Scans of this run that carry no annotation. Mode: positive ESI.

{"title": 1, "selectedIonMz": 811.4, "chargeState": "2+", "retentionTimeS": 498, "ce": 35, "peaks": [[308.2, 33], [456.2, 24], [666.2, 258], [671.2, 21], [679.7, 343], [680.5, 484], [681.6, 20], [722.6, 182], [723.5, 39], [727.7, 53], [728.5, 37], [736.6, 999], [737.3, 196], [788.1, 183], [789.0, 33], [792.7, 26], [793.5, 81], [994.4, 50], [995.4, 33], [1065.4, 81], [1066.4, 60], [1136.5, 24], [1164.5, 199], [1165.5, 137], [1166.4, 41], [1221.5, 103], [1222.5, 85]]}

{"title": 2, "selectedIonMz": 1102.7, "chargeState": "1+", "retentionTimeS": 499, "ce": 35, "peaks": [[339.2, 109], [372.1, 40], [391.8, 47], [457.2, 29], [485.3, 145], [486.4, 180], [487.2, 45], [504.1, 49], [505.2, 38], [515.1, 27], [536.2, 30], [607.2, 112], [608.2, 134], [633.3, 65], [647.2, 193], [648.2, 223], [665.2, 537], [666.3, 999], [713.6, 21], [746.6, 41], [834.3, 50], [835.3, 21], [860.3, 24], [875.2, 46], [876.3, 38], [891.7, 23], [892.5, 64], [893.2, 66], [971.1, 40], [971.7, 20], [989.2, 55], [1043.7, 42], [1044.4, 331], [1084.5, 481]]}

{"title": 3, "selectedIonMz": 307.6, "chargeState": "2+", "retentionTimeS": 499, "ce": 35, "peaks": [[130.1, 855], [131.1, 57], [162.1, 23], [177.1, 29], [179.1, 86], [202.0, 45], [233.3, 21], [242.7, 336], [244.0, 126], [246.7, 21], [260.7, 31], [266.1, 45], [269.7, 386], [275.7, 532], [280.0, 167], [289.0, 32], [298.7, 999], [299.7, 24], [355.1, 867], [356.1, 127], [381.0, 52], [409.1, 133], [466.2, 30], [484.1, 541], [485.2, 99], [538.0, 112], [539.1, 25]]}

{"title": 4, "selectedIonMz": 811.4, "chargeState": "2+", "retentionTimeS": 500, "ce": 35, "peaks": [[308.2, 35], [611.6, 21], [666.0, 225], [667.0, 38], [680.1, 660], [681.0, 108], [722.3, 67], [723.0, 150], [727.6, 51], [728.4, 50], [736.5, 999], [737.4, 195], [780.2, 28], [788.0, 154], [788.9, 47], [792.7, 37], [793.6, 67], [794.4, 23], [994.3, 46], [995.4, 32], [1065.4, 86], [1066.4, 61], [1164.4, 186], [1165.5, 128], [1166.5, 46], [1221.5, 98], [1222.5, 103], [1223.5, 33]]}

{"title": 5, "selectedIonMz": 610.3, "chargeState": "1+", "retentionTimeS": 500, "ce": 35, "peaks": [[174.1, 40], [192.3, 22], [195.1, 176], [224.1, 23], [236.1, 86], [348.1, 21], [365.2, 138], [366.2, 48], [368.1, 115], [369.2, 22], [397.3, 999], [398.2, 192], [434.2, 32], [436.1, 135], [437.2, 21], [448.1, 983], [449.1, 210], [560.2, 20], [577.3, 226], [578.2, 76], [591.2, 22], [592.2, 32]]}

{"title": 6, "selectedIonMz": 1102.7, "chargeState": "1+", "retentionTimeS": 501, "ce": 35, "peaks": [[339.2, 51], [340.5, 20], [357.4, 48], [391.4, 32], [392.2, 33], [485.2, 124], [486.2, 209], [487.2, 46], [504.4, 40], [505.3, 27], [584.7, 25], [598.7, 24], [607.1, 69], [608.2, 111], [633.4, 26], [637.4, 29], [647.3, 185], [648.4, 191], [665.2, 649], [666.2, 999], [712.2, 28], [745.5, 35], [860.0, 26], [875.6, 21], [892.6, 85], [893.3, 105], [971.5, 24], [989.4, 50], [1044.2, 356], [1074.4, 22], [1084.5, 313]]}

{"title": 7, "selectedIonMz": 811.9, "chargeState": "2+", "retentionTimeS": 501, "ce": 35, "peaks": [[308.3, 28], [439.2, 20], [538.3, 22], [666.2, 216], [667.0, 107], [671.3, 26], [680.2, 597], [681.0, 272], [682.4, 21], [723.0, 246], [724.0, 20], [728.1, 86], [736.8, 999], [737.5, 403], [780.4, 21], [788.5, 217], [789.4, 28], [793.3, 55], [794.1, 72], [994.4, 34], [995.4, 51], [1065.4, 53], [1066.5, 88], [1067.5, 31], [1137.5, 24], [1164.6, 108], [1165.5, 191], [1166.5, 88], [1167.4, 22], [1221.6, 73], [1222.5, 116], [1223.5, 46]]}

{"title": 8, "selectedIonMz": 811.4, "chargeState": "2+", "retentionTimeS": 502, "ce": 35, "peaks": [[308.3, 24], [657.6, 20], [666.1, 259], [667.0, 46], [680.1, 741], [681.0, 133], [722.6, 159], [723.4, 53], [727.7, 60], [728.5, 24], [736.6, 999], [737.4, 241], [780.5, 21], [788.1, 146], [789.0, 50], [792.8, 33], [793.5, 72], [994.4, 48], [995.4, 29], [1065.4, 87], [1066.3, 55], [1067.4, 23], [1164.4, 169], [1165.5, 157], [1166.5, 52], [1221.5, 105], [1222.5, 90], [1223.5, 51]]}

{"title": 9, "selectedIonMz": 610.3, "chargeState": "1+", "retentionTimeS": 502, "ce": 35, "peaks": [[174.1, 27], [192.3, 27], [195.1, 164], [224.2, 25], [236.2, 99], [365.2, 128], [366.3, 56], [368.2, 110], [397.2, 998], [398.3, 230], [413.3, 20], [434.2, 31], [436.1, 105], [437.1, 25], [448.2, 999], [449.2, 236], [577.2, 243], [578.3, 85], [591.2, 22], [592.3, 25]]}

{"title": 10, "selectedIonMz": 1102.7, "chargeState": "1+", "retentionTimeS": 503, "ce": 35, "peaks": [[339.2, 81], [340.2, 57], [356.8, 22], [357.6, 30], [372.3, 21], [391.3, 33], [485.4, 100], [486.3, 193], [487.2, 28], [504.4, 45], [514.3, 25], [536.1, 23], [607.2, 87], [608.3, 60], [633.3, 49], [647.3, 174], [648.2, 236], [665.2, 644], [666.3, 999], [713.5, 25], [745.5, 41], [835.2, 25], [858.2, 36], [859.8, 21], [874.2, 33], [875.4, 22], [892.4, 96], [893.3, 60], [923.3, 21], [970.1, 31], [971.2, 63], [1044.3, 402], [1074.5, 27], [1084.0, 55], [1084.6, 262]]}

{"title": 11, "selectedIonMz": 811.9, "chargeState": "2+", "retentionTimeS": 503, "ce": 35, "peaks": [[308.3, 48], [439.3, 22], [533.1, 23], [666.2, 165], [667.0, 119], [671.5, 42], [680.4, 999], [681.4, 95], [722.7, 162], [723.5, 155], [727.9, 80], [728.8, 44], [736.7, 929], [737.4, 576], [738.4, 20], [779.6, 21], [788.2, 140], [789.0, 100], [793.6, 100], [794.5, 52], [994.4, 30], [995.4, 55], [996.3, 25], [1065.4, 59], [1066.4, 100], [1067.5, 36], [1164.4, 126], [1165.5, 236], [1166.5, 145], [1167.6, 28], [1221.5, 60], [1222.5, 134], [1223.5, 72], [1224.6, 20]]}

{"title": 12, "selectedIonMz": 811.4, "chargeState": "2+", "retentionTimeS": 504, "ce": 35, "peaks": [[308.2, 34], [666.0, 240], [667.0, 46], [671.1, 23], [680.0, 719], [681.0, 110], [722.6, 174], [723.4, 49], [727.6, 59], [728.4, 33], [736.6, 999], [737.4, 218], [780.2, 25], [788.1, 140], [788.9, 51], [793.5, 80], [994.4, 45], [995.4, 29], [1065.4, 103], [1066.5, 60], [1164.4, 203], [1165.4, 157], [1166.5, 42], [1221.5, 102], [1222.5, 90], [1223.5, 27]]}

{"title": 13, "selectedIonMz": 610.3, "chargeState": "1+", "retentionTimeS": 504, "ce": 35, "peaks": [[174.2, 36], [192.2, 21], [195.1, 189], [224.2, 26], [236.1, 87], [336.2, 27], [348.3, 24], [365.2, 149], [366.3, 54], [368.1, 123], [369.3, 21], [397.2, 996], [398.2, 260], [413.3, 23], [434.2, 27], [436.2, 123], [437.1, 35], [448.2, 999], [449.2, 261], [577.2, 249], [578.2, 112], [591.1, 22], [592.3, 28]]}

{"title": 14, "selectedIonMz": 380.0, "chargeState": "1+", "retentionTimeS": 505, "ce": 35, "peaks": [[310.0, 108], [311.2, 526], [312.0, 999]]}

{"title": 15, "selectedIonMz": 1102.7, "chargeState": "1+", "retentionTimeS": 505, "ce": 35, "peaks": [[339.3, 83], [340.3, 22], [358.3, 27], [372.0, 23], [391.4, 40], [485.2, 108], [486.2, 175], [487.2, 26], [504.3, 25], [514.3, 23], [536.2, 29], [598.6, 39], [599.5, 44], [607.2, 73], [608.2, 104], [620.3, 30], [632.4, 27], [633.3, 23], [638.5, 25], [647.4, 216], [648.3, 208], [665.2, 675], [666.4, 999], [746.4, 38], [835.4, 20], [860.4, 27], [874.4, 21], [875.4, 32], [891.3, 26], [892.5, 140], [893.5, 33], [971.4, 29], [988.6, 22], [989.5, 24], [1044.3, 310], [1084.5, 277]]}

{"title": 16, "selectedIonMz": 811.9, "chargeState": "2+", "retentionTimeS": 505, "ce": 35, "peaks": [[308.2, 50], [439.2, 20], [456.2, 20], [538.3, 21], [658.1, 30], [666.2, 213], [667.0, 146], [680.2, 706], [681.0, 480], [682.1, 28], [722.8, 186], [723.5, 146], [727.8, 36], [728.5, 93], [736.7, 999], [737.5, 718], [780.2, 29], [788.3, 159], [789.0, 138], [793.7, 109], [794.5, 66], [994.4, 37], [995.4, 63], [996.4, 30], [1065.5, 52], [1066.5, 103], [1067.4, 68], [1137.7, 21], [1164.6, 130], [1165.5, 255], [1166.4, 171], [1167.5, 30], [1221.5, 52], [1222.5, 130], [1223.4, 99], [1224.5, 23]]}

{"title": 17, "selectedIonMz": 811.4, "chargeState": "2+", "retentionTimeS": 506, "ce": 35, "peaks": [[308.3, 37], [439.2, 23], [538.4, 25], [657.5, 23], [666.1, 235], [667.0, 44], [680.0, 679], [680.9, 130], [722.6, 210], [723.5, 42], [727.6, 61], [728.5, 29], [736.6, 999], [737.4, 206], [780.5, 23], [788.1, 153], [788.9, 42], [793.1, 68], [793.8, 29], [994.4, 43], [995.4, 32], [1065.4, 88], [1066.4, 65], [1164.4, 179], [1165.4, 165], [1166.4, 38], [1221.5, 127], [1222.5, 106], [1223.5, 31]]}

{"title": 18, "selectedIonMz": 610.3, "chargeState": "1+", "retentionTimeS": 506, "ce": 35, "peaks": [[174.2, 32], [192.1, 26], [195.1, 174], [224.3, 28], [236.2, 87], [336.3, 24], [337.2, 20], [348.2, 23], [365.2, 133], [366.3, 39], [368.2, 114], [369.3, 23], [380.2, 22], [397.2, 914], [398.2, 255], [404.2, 30], [413.4, 22], [434.3, 35], [436.1, 145], [437.3, 24], [448.2, 999], [449.2, 223], [577.2, 206], [578.3, 84], [591.4, 39], [592.2, 33]]}

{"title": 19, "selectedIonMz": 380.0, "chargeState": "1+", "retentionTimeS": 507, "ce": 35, "peaks": [[310.0, 84], [311.1, 339], [311.9, 999]]}

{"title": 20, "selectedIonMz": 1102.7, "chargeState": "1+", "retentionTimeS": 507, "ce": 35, "peaks": [[339.3, 92], [340.2, 30], [372.2, 33], [391.3, 47], [392.2, 36], [485.3, 177], [486.3, 185], [487.2, 54], [504.2, 66], [505.3, 24], [515.2, 37], [536.4, 35], [599.3, 43], [607.3, 81], [608.2, 88], [608.8, 39], [633.5, 35], [637.4, 30], [647.3, 96], [648.3, 340], [665.2, 586], [666.2, 999], [746.5, 29], [834.0, 37], [835.2, 37], [860.4, 38], [875.3, 41], [876.5, 23], [892.3, 101], [893.2, 156], [970.7, 37], [971.5, 23], [1043.7, 33], [1044.4, 345], [1084.5, 346]]}

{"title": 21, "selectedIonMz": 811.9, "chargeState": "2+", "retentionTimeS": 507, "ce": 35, "peaks": [[308.3, 29], [309.2, 34], [422.2, 29], [497.7, 32], [538.3, 34], [665.8, 44], [666.7, 472], [671.6, 32], [680.0, 292], [680.7, 999], [681.4, 163], [682.6, 25], [714.6, 47], [722.7, 87], [723.5, 216], [728.6, 91], [736.8, 694], [737.5, 888], [738.4, 40], [781.1, 32], [788.8, 215], [789.5, 56], [794.0, 163], [995.4, 93], [996.5, 47], [1065.4, 59], [1066.5, 136], [1067.5, 98], [1164.4, 95], [1165.5, 259], [1166.5, 218], [1221.5, 67], [1222.5, 117], [1223.4, 168], [1224.4, 43], [1360.5, 39]]}

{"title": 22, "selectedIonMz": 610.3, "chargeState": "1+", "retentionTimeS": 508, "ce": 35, "peaks": [[174.2, 27], [195.2, 188], [224.1, 20], [236.2, 70], [336.3, 22], [365.2, 129], [366.2, 49], [368.1, 116], [369.3, 28], [397.2, 999], [398.2, 246], [413.2, 20], [434.2, 29], [436.1, 122], [437.1, 23], [448.2, 927], [449.3, 216], [577.2, 221], [578.2, 74], [591.2, 25], [592.2, 29]]}

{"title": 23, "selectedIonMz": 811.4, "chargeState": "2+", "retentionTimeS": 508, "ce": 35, "peaks": [[308.2, 22], [439.1, 23], [456.2, 21], [538.1, 26], [666.1, 259], [667.0, 54], [671.4, 27], [679.8, 330], [680.4, 536], [722.6, 197], [723.4, 34], [727.6, 64], [728.4, 22], [736.6, 999], [737.4, 258], [788.0, 147], [788.9, 40], [793.0, 86], [793.9, 71], [994.3, 46], [995.3, 43], [1065.4, 94], [1066.4, 66], [1164.5, 203], [1165.5, 174], [1166.4, 49], [1221.5, 88], [1222.5, 85], [1223.4, 34]]}

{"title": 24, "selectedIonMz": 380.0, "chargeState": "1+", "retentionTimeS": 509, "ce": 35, "peaks": [[310.0, 103], [311.2, 442], [312.0, 999]]}

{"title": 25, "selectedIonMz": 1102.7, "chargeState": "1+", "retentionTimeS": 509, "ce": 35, "peaks": [[339.2, 80], [340.3, 28], [391.1, 32], [392.2, 37], [438.2, 24], [485.3, 103], [486.3, 168], [487.2, 75], [505.2, 30], [514.2, 33], [537.3, 62], [599.3, 33], [607.3, 117], [608.4, 95], [619.9, 31], [632.3, 47], [633.4, 33], [637.4, 33], [638.2, 37], [647.2, 131], [648.3, 201], [665.2, 654], [666.3, 999], [745.8, 26], [818.3, 28], [834.3, 60], [835.5, 32], [860.5, 47], [875.3, 38], [891.7, 25], [893.5, 42], [989.5, 37], [1044.1, 285], [1044.8, 40], [1074.5, 44], [1084.5, 335]]}

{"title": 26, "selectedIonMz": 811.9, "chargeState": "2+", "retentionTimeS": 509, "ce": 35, "peaks": [[308.2, 37], [456.2, 24], [538.3, 24], [611.9, 21], [666.2, 251], [667.0, 113], [672.0, 36], [680.2, 744], [681.0, 384], [722.8, 164], [723.5, 75], [728.1, 77], [728.8, 21], [736.7, 999], [737.4, 559], [738.4, 24], [788.3, 155], [788.9, 88], [793.6, 117], [794.4, 55], [994.4, 25], [995.4, 74], [996.4, 21], [1065.4, 73], [1066.5, 107], [1067.5, 35], [1137.5, 25], [1164.4, 104], [1165.5, 234], [1166.5, 117], [1167.5, 24], [1221.4, 57], [1222.5, 131], [1223.5, 58], [1224.5, 26], [1359.7, 27]]}

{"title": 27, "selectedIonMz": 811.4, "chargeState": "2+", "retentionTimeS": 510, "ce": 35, "peaks": [[308.2, 42], [555.2, 21], [657.2, 23], [665.9, 95], [666.5, 193], [680.1, 739], [681.0, 165], [714.3, 21], [722.4, 69], [723.0, 154], [727.4, 50], [728.4, 63], [736.3, 385], [736.9, 999], [737.8, 35], [788.2, 151], [788.9, 76], [793.1, 64], [794.0, 65], [994.4, 37], [995.5, 45], [1065.4, 89], [1066.4, 88], [1067.4, 36], [1164.5, 163], [1165.4, 180], [1166.4, 50], [1221.4, 105], [1222.4, 105], [1223.5, 42]]}

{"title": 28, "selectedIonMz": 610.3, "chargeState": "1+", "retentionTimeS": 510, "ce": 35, "peaks": [[174.1, 32], [192.2, 20], [195.1, 165], [224.1, 28], [236.2, 84], [336.2, 20], [348.2, 28], [365.2, 134], [366.3, 47], [368.2, 110], [369.2, 23], [397.2, 949], [398.2, 217], [434.2, 27], [436.1, 132], [437.2, 30], [448.2, 999], [449.2, 217], [577.2, 215], [578.2, 92], [591.2, 22], [592.2, 31]]}

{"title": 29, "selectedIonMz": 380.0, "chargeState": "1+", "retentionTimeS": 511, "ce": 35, "peaks": [[310.1, 125], [311.1, 433], [311.9, 999]]}

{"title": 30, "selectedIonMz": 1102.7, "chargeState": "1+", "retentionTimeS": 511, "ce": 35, "peaks": [[339.1, 75], [358.4, 34], [372.4, 20], [391.3, 28], [485.3, 142], [486.3, 173], [487.2, 77], [504.1, 36], [505.1, 72], [514.5, 25], [515.3, 21], [537.2, 31], [607.2, 129], [608.3, 138], [619.8, 35], [632.3, 30], [647.2, 193], [648.3, 222], [665.2, 676], [666.3, 999], [746.3, 51], [834.2, 37], [835.3, 30], [874.5, 21], [892.3, 78], [893.2, 73], [971.4, 23], [989.1, 45], [989.7, 29], [1043.8, 33], [1044.5, 258], [1084.5, 418]]}

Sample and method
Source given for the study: Spinacia oleracea
Acquired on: LTQ-FT (Thermo Fisher Scientific)
Sample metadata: tissue: leaf; cultivar: Kurohaminstarland; organism: Spinacia oleracea; treatment: UV cut film
Accession: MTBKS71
